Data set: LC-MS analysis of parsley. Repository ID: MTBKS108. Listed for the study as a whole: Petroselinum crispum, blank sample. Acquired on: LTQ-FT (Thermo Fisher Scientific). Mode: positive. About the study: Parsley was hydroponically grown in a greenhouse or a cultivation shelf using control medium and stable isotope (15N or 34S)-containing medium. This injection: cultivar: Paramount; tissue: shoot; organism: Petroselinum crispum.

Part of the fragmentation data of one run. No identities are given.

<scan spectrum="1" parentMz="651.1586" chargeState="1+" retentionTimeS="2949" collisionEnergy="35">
<mz>271.128 433.217 519.128 565.196</mz>
<intensity>100 5 65 6</intensity>
</scan>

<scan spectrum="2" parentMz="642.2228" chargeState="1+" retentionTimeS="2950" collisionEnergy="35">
<mz>234.048 252.219 269.994 296.165 398.188 434.205 444.479 496.478 518.554 539.390 581.828 598.270 606.531</mz>
<intensity>8 15 5 4 8 32 4 5 5 6 6 100 12</intensity>
</scan>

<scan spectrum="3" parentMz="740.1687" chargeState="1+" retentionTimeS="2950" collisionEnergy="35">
<mz>271.074 272.139 273.137 490.166 491.273 519.251 520.297 521.189 522.154 652.491 653.183 695.320 721.163</mz>
<intensity>100 75 50 4 8 28 43 82 10 7 26 5 9</intensity>
</scan>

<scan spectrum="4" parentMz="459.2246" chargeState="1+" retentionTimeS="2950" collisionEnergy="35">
<mz>135.084 136.054 175.093 176.014 193.041 194.090 211.051 212.142 230.866 313.146 424.132 441.348 442.213</mz>
<intensity>15 12 22 25 27 34 83 100 4 5 37 15 38</intensity>
</scan>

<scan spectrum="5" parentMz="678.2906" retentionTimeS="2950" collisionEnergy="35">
<mz>467.392 574.195 581.576 587.632 598.119 624.552 628.371 632.281 646.402 660.406</mz>
<intensity>79 34 20 20 49 82 20 17 27 100</intensity>
</scan>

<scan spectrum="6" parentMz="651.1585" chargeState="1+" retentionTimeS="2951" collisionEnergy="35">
<mz>271.129 433.162 519.163 565.082</mz>
<intensity>100 5 63 6</intensity>
</scan>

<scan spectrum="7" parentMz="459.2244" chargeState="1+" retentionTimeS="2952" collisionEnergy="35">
<mz>133.066 135.071 136.097 175.135 176.157 193.033 194.075 211.049 212.139 423.315 424.276 441.225 442.145</mz>
<intensity>5 16 7 21 16 31 24 100 70 11 20 19 31</intensity>
</scan>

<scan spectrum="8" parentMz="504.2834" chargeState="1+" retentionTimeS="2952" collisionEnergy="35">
<mz>211.065 459.038</mz>
<intensity>13 100</intensity>
</scan>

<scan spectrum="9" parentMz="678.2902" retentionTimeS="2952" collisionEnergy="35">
<mz>313.980 361.288 450.403 571.450 586.327 588.582 590.592 645.428 659.621</mz>
<intensity>94 96 31 47 100 43 60 48 80</intensity>
</scan>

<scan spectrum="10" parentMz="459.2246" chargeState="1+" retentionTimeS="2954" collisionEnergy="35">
<mz>135.018 136.117 175.084 176.040 193.060 194.119 211.061 212.042 230.944 423.095 424.249 441.233 442.118</mz>
<intensity>16 8 23 18 40 27 100 79 5 13 25 17 26</intensity>
</scan>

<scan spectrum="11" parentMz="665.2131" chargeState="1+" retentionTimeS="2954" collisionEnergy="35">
<mz>271.091 433.190 503.282 519.294</mz>
<intensity>100 78 9 5</intensity>
</scan>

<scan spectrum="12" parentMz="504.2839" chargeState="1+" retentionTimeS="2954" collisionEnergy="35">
<mz>193.178 211.075 458.495 459.167 486.293</mz>
<intensity>5 16 13 100 5</intensity>
</scan>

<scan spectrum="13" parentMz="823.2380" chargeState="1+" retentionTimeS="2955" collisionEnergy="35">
<mz>271.081 433.163 519.254 575.240</mz>
<intensity>60 10 100 8</intensity>
</scan>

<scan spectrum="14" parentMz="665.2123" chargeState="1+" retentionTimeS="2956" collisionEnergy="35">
<mz>271.108 433.120 503.270</mz>
<intensity>100 73 10</intensity>
</scan>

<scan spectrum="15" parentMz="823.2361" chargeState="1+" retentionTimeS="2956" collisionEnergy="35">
<mz>271.106 433.138 519.142 575.282</mz>
<intensity>56 8 100 7</intensity>
</scan>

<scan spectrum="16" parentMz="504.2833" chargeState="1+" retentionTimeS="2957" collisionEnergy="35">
<mz>211.083 459.076</mz>
<intensity>14 100</intensity>
</scan>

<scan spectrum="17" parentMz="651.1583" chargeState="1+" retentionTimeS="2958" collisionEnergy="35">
<mz>271.132 433.161 519.203 565.150</mz>
<intensity>100 5 69 7</intensity>
</scan>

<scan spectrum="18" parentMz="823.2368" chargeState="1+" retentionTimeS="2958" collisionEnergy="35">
<mz>271.102 433.184 519.147 575.261</mz>
<intensity>56 7 100 6</intensity>
</scan>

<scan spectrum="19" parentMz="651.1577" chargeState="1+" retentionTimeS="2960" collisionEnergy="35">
<mz>271.129 433.173 519.151 565.122</mz>
<intensity>100 5 71 7</intensity>
</scan>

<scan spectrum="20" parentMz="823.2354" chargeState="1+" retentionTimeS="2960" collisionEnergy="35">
<mz>271.099 433.130 519.136 575.217</mz>
<intensity>48 7 100 6</intensity>
</scan>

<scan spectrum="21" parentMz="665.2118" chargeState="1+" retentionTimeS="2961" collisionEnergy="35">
<mz>271.110 272.128 433.110 434.103 503.232</mz>
<intensity>100 12 78 13 12</intensity>
</scan>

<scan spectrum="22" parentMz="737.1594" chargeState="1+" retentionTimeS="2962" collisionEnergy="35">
<mz>271.108 433.123 489.191 519.146 651.124</mz>
<intensity>100 4 5 53 10</intensity>
</scan>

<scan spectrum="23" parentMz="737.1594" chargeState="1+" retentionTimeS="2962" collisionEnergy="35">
<mz>271.086 489.246 519.156 651.116</mz>
<intensity>100 6 60 11</intensity>
</scan>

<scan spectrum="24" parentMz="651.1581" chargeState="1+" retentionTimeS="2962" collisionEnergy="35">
<mz>271.091 272.138 433.171 519.138 520.192 565.146</mz>
<intensity>100 5 4 70 6 7</intensity>
</scan>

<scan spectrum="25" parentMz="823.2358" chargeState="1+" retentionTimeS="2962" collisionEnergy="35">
<mz>271.111 433.172 519.176 575.254</mz>
<intensity>50 7 100 7</intensity>
</scan>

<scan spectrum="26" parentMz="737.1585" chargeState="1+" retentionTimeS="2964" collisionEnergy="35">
<mz>271.114 489.176 519.170 605.155 651.140</mz>
<intensity>100 5 48 6 10</intensity>
</scan>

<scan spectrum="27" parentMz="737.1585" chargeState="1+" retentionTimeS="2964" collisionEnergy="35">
<mz>271.094 272.167 489.221 519.152 605.157 651.145</mz>
<intensity>100 5 5 55 8 11</intensity>
</scan>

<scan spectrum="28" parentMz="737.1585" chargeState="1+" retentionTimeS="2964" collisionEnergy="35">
<mz>271.080 272.103 273.188 434.136 490.149 519.160 520.125 521.121 606.146 652.145 653.222</mz>
<intensity>100 86 13 5 8 29 70 21 14 18 8</intensity>
</scan>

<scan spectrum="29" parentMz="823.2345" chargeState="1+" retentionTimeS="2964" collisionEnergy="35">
<mz>271.105 433.104 519.162 575.325</mz>
<intensity>50 7 100 7</intensity>
</scan>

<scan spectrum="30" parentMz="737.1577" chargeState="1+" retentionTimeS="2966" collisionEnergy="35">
<mz>271.102 489.261 519.212 605.166 651.184</mz>
<intensity>100 4 45 15 9</intensity>
</scan>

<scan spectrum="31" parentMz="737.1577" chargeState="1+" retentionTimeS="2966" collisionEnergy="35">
<mz>271.086 272.135 489.163 519.153 605.154 651.147</mz>
<intensity>100 4 5 51 17 11</intensity>
</scan>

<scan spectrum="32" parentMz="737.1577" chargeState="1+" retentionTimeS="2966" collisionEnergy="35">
<mz>271.072 272.059 273.157 490.211 519.143 520.205 521.287 605.244 606.203 607.188 652.149 653.165</mz>
<intensity>100 72 16 5 23 54 19 5 19 8 9 6</intensity>
</scan>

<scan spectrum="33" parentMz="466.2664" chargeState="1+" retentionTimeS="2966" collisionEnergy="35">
<mz>249.990 258.926 269.238 294.979 304.254 313.029 317.211 398.257 447.683 448.334 457.260</mz>
<intensity>4 38 6 100 5 10 98 9 8 23 8</intensity>
</scan>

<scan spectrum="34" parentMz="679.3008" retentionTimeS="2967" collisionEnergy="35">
<mz>464.347 490.213 508.163 522.290 603.351 611.367 629.346 643.319 647.302 661.343</mz>
<intensity>10 8 5 25 6 5 9 8 100 5</intensity>
</scan>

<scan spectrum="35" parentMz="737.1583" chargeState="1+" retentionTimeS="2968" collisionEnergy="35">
<mz>271.092 272.086 273.085 434.152 490.231 519.277 520.203 521.233 605.270 606.170 607.243 652.135 653.244</mz>
<intensity>100 81 15 5 5 27 51 14 9 34 12 14 6</intensity>
</scan>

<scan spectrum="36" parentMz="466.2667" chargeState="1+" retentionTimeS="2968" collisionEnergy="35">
<mz>240.840 258.187 258.826 295.121 304.072 312.891 317.141 323.352 330.010 378.842 398.232 431.024 448.371 449.173</mz>
<intensity>6 5 31 90 4 13 100 7 5 5 12 6 21 7</intensity>
</scan>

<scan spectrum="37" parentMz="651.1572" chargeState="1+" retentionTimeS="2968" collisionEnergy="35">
<mz>271.074 272.051 273.147 435.181 519.087 520.177 521.140 567.107</mz>
<intensity>100 76 56 8 18 28 90 10</intensity>
</scan>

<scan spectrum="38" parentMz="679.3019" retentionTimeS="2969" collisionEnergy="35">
<mz>401.218 464.358 490.255 508.204 522.304 603.401 611.433 629.309 643.305 646.773 647.411 661.334</mz>
<intensity>4 9 9 4 27 7 5 9 6 7 100 5</intensity>
</scan>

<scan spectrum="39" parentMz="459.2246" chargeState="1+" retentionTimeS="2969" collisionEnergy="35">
<mz>134.990 175.178 193.132 211.106 423.242 441.142 442.453</mz>
<intensity>13 20 22 100 27 40 4</intensity>
</scan>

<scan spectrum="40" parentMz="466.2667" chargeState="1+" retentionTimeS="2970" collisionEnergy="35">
<mz>258.288 258.933 295.055 299.118 304.224 312.853 317.194 330.210 398.032 448.199 449.110</mz>
<intensity>11 26 99 5 5 16 100 7 11 29 4</intensity>
</scan>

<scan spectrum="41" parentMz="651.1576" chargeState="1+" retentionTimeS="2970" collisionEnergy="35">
<mz>271.094 272.065 273.133 435.115 477.269 519.166 520.283 521.209 567.283</mz>
<intensity>88 70 49 8 8 18 32 100 10</intensity>
</scan>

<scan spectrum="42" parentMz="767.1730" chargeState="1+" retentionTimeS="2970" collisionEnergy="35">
<mz>258.137 301.118 463.141 505.241 519.275 549.148 681.212 723.259 749.215</mz>
<intensity>5 100 6 6 8 69 25 7 6</intensity>
</scan>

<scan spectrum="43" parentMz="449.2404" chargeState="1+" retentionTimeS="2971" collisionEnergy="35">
<mz>222.879 259.308 269.104 272.335 281.328 287.129 298.191 306.356 324.193 333.362 349.390 350.391 359.662 363.202 367.300 376.045 387.851 405.181 420.308 421.231 431.291 440.809</mz>
<intensity>7 11 7 8 10 70 40 7 24 6 10 8 11 13 9 11 6 19 14 23 100 8</intensity>
</scan>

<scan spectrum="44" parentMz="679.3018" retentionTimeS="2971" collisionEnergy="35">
<mz>464.316 490.252 508.143 522.247 603.492 629.410 643.191 647.353 661.450</mz>
<intensity>10 9 6 25 5 8 7 100 5</intensity>
</scan>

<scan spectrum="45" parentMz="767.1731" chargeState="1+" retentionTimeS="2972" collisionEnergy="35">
<mz>258.130 301.083 463.187 505.193 519.257 549.226 681.135 723.311 749.287</mz>
<intensity>6 100 6 7 8 71 23 6 5</intensity>
</scan>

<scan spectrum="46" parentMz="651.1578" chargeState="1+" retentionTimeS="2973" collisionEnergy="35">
<mz>271.065 272.085 273.167 435.259 477.308 519.255 520.336 521.245 567.263</mz>
<intensity>100 74 58 5 6 17 50 96 11</intensity>
</scan>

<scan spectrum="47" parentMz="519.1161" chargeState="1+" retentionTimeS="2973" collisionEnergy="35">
<mz>271.080 433.125</mz>
<intensity>100 25</intensity>
</scan>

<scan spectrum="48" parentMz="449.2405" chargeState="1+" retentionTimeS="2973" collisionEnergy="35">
<mz>229.182 270.198 272.122 287.109 296.156 298.248 324.299 363.214 367.308 368.203 385.422 387.454 389.240 403.671 407.344 413.341 421.781 425.949 427.353 431.207 434.418 440.332</mz>
<intensity>7 10 15 45 10 100 42 8 21 9 7 7 9 7 7 8 10 8 16 77 16 8</intensity>
</scan>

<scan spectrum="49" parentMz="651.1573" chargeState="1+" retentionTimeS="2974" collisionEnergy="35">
<mz>271.093 433.148 519.150 565.201</mz>
<intensity>100 6 64 7</intensity>
</scan>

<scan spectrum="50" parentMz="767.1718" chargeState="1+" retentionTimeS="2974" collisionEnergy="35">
<mz>258.183 301.130 463.184 505.263 519.193 549.172 681.106 723.258 749.182</mz>
<intensity>5 100 7 5 4 66 26 4 7</intensity>
</scan>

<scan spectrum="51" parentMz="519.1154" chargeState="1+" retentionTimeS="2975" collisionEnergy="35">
<mz>271.105 433.109 475.222</mz>
<intensity>100 23 4</intensity>
</scan>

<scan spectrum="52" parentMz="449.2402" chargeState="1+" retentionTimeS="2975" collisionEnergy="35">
<mz>192.878 224.275 240.008 249.068 253.162 270.795 287.215 288.193 298.211 311.089 313.990 315.375 319.028 324.272 346.162 359.735 361.356 374.729 375.728 405.125 431.248 432.446</mz>
<intensity>11 13 10 10 10 10 93 10 72 13 12 22 10 100 29 22 19 16 12 54 53 16</intensity>
</scan>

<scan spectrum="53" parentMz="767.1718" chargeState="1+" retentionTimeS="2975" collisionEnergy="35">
<mz>258.109 301.117 302.095 463.160 505.153 519.207 549.123 550.233 681.174 682.279 723.222 749.119</mz>
<intensity>8 100 14 5 6 6 70 14 26 5 6 7</intensity>
</scan>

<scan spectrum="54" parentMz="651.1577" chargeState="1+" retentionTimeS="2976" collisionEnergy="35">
<mz>271.155 433.134 519.213 565.203</mz>
<intensity>100 5 63 6</intensity>
</scan>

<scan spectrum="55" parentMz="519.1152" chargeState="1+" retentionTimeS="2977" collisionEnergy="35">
<mz>271.082 433.161 475.205</mz>
<intensity>100 24 4</intensity>
</scan>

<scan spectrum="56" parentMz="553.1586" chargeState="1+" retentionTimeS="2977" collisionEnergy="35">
<mz>287.033 303.231 305.175 341.178 358.897 473.240 491.065 517.060 520.322 521.354 534.447 535.235</mz>
<intensity>6 7 100 6 6 10 14 79 20 7 29 28</intensity>
</scan>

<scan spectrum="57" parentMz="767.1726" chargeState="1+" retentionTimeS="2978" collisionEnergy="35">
<mz>258.093 286.183 301.152 302.139 463.180 505.205 519.288 549.200 550.255 681.185 682.238 723.238 749.116</mz>
<intensity>7 4 100 13 5 6 7 72 14 25 5 5 7</intensity>
</scan>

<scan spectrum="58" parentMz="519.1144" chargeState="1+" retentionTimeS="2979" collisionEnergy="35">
<mz>271.155 272.114 433.147 434.125 475.147</mz>
<intensity>100 14 24 5 5</intensity>
</scan>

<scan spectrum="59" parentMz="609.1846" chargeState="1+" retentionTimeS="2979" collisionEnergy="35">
<mz>315.120 477.088</mz>
<intensity>100 34</intensity>
</scan>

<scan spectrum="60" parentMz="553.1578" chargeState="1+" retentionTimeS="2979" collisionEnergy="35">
<mz>287.304 303.224 304.124 305.218 323.273 429.233 473.397 491.131 509.243 517.122 520.322 521.346 534.531 535.411</mz>
<intensity>12 7 5 85 5 5 9 11 4 100 20 11 34 35</intensity>
</scan>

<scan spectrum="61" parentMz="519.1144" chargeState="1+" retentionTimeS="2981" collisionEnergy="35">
<mz>271.129 272.125 433.140 434.116 475.151</mz>
<intensity>100 19 25 7 5</intensity>
</scan>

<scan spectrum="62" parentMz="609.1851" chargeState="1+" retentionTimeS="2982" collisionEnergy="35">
<mz>315.118 477.222</mz>
<intensity>100 32</intensity>
</scan>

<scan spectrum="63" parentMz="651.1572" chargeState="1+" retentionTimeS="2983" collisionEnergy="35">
<mz>271.135 433.176 519.148 565.100</mz>
<intensity>100 5 72 7</intensity>
</scan>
